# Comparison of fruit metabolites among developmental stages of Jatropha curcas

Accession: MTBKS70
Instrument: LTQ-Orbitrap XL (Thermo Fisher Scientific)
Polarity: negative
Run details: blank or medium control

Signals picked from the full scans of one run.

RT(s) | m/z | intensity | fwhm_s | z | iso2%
963 | 716.223 | 1.9e4 | 14 | - | -
964 | 223.045 | 4.7e4 | 26 | - | -
964 | 128.035 | 3.7e4 | 26 | - | -
966 | 577.321 | 5.7e4 | 21 | - | -
966 | 304.099 | 3.8e4 | 37 | - | -
966 | 792.111 | 2.7e4 | 25 | - | -
968 | 387.113 | 4.6e4 | 53 | - | -
970 | 728.233 | 4.0e4 | 11 | - | -
970 | 412.100 | 3.1e4 | 11 | - | -
970 | 438.096 | 2.6e4 | 16 | - | -
971 | 321.173 | 4.7e4 | 35 | - | -
971 | 220.955 | 4.3e4 | 16 | - | -
971 | 327.902 | 3.2e4 | 14 | - | -
971 | 147.030 | 2.7e4 | 12 | - | -
973 | 350.104 | 4.7e4 | 30 | - | -
975 | 288.946 | 5.3e4 | 51 | - | -
975 | 364.096 | 2.8e4 | 7 | - | -
977 | 577.489 | 4.3e4 | 18 | - | -
977 | 592.048 | 3.9e4 | 39 | - | -
979 | 577.678 | 4.9e4 | 35 | - | -
980 | 577.617 | 5.7e4 | 25 | - | -
980 | 577.555 | 5.2e4 | 11 | - | -
980 | 1137.653 | 3.5e4 | 37 | - | -
980 | 829.302 | 2.7e4 | 26 | - | -
982 | 577.664 | 5.4e4 | 21 | - | -
982 | 577.574 | 5.0e4 | 16 | - | -
984 | 220.965 | 4.2e4 | 48 | - | -
986 | 577.745 | 4.0e4 | 18 | - | -
987 | 1162.673 | 4.9e4 | 87 | - | -
989 | 188.705 | 5.3e4 | 670 | - | -
989 | 177.040 | 5.1e4 | 44 | - | -
991 | 188.710 | 5.5e4 | 532 | - | -
993 | 432.062 | 5.0e4 | 49 | - | -
993 | 417.091 | 4.1e4 | 30 | - | -
996 | 577.438 | 4.8e4 | 42 | - | -
996 | 128.035 | 4.1e4 | 9 | - | -
998 | 178.977 | 5.2e4 | 191 | - | -
998 | 215.032 | 3.6e4 | 28 | - | -
998 | 577.498 | 3.3e4 | 16 | - | -
1000 | 218.966 | 4.0e4 | 26 | - | -
1000 | 149.024 | 3.1e4 | 18 | - | -
1001 | 323.126 | 3.9e4 | 18 | - | -
1001 | 577.324 | 3.4e4 | 41 | - | -
1001 | 223.045 | 3.3e4 | 37 | - | -
1003 | 162.839 | 4.1e4 | 30 | - | -
1003 | 235.925 | 3.2e4 | 34 | - | -
1005 | 577.538 | 4.7e4 | 51 | - | -
1005 | 1163.676 | 2.5e4 | 12 | - | -
1007 | 128.035 | 4.2e4 | 19 | - | -
1009 | 242.051 | 4.0e4 | 58 | - | -
1009 | 188.737 | 2.3e4 | 16 | - | -
1010 | 188.676 | 2.5e4 | 16 | - | -
1012 | 577.402 | 5.4e4 | 30 | - | -
1012 | 577.386 | 5.3e4 | 25 | - | -
1012 | 207.056 | 4.7e4 | 32 | - | -
1012 | 141.019 | 3.0e4 | 12 | - | -
1014 | 348.109 | 5.1e4 | 42 | - | -
1014 | 185.001 | 4.5e4 | 28 | - | -
1014 | 119.035 | 3.6e4 | 14 | - | -
1016 | 401.021 | 5.2e4 | 272 | - | -
1016 | 867.290 | 3.8e4 | 14 | - | -
1016 | 380.128 | 2.9e4 | 7 | - | -
1017 | 964.502 | 5.5e4 | 26 | - | -
1017 | 577.234 | 5.3e4 | 16 | - | -
1017 | 592.048 | 4.9e4 | 113 | - | -
1017 | 323.126 | 4.5e4 | 18 | - | -
1019 | 180.059 | 3.5e4 | 25 | - | -
1019 | 417.092 | 2.8e4 | 12 | - | -
1019 | 153.019 | 2.2e4 | 32 | - | -
1021 | 951.072 | 5.1e4 | 25 | - | -
1021 | 242.051 | 4.2e4 | 14 | - | -
1021 | 314.949 | 4.0e4 | 88 | - | -
1021 | 577.198 | 3.4e4 | 21 | - | -
1023 | 577.346 | 5.1e4 | 19 | - | -
1024 | 577.414 | 5.2e4 | 16 | - | -
1030 | 208.054 | 5.3e4 | 19 | - | -
1030 | 577.221 | 3.8e4 | 21 | - | -
1030 | 141.019 | 3.6e4 | 12 | - | -
1031 | 348.087 | 4.8e4 | 11 | - | -
1031 | 1163.674 | 4.7e4 | 14 | - | -
1031 | 510.153 | 4.3e4 | 12 | - | -
1031 | 792.098 | 3.5e4 | 25 | - | -
1031 | 577.212 | 3.2e4 | 16 | - | -
1035 | 348.091 | 5.8e4 | 44 | - | -
1035 | 700.209 | 5.6e4 | 78 | - | -
1035 | 599.350 | 3.2e4 | 14 | - | -
1037 | 577.176 | 5.7e4 | 30 | - | -
1037 | 387.113 | 4.6e4 | 32 | - | -
1037 | 878.332 | 4.5e4 | 87 | - | -
1037 | 417.091 | 3.7e4 | 9 | - | -
1037 | 158.978 | 2.8e4 | 14 | - | -
1040 | 220.966 | 4.6e4 | 42 | - | -
1040 | 494.031 | 4.4e4 | 21 | - | -
1040 | 577.283 | 4.1e4 | 14 | - | -
1040 | 829.317 | 3.8e4 | 14 | - | -
1042 | 198.022 | 2.0e4 | 19 | - | -
1044 | 577.260 | 3.1e4 | 16 | - | -
1046 | 577.145 | 5.1e4 | 27 | - | -
1046 | 119.035 | 4.0e4 | 18 | - | -
1046 | 1053.285 | 3.4e4 | 21 | - | -
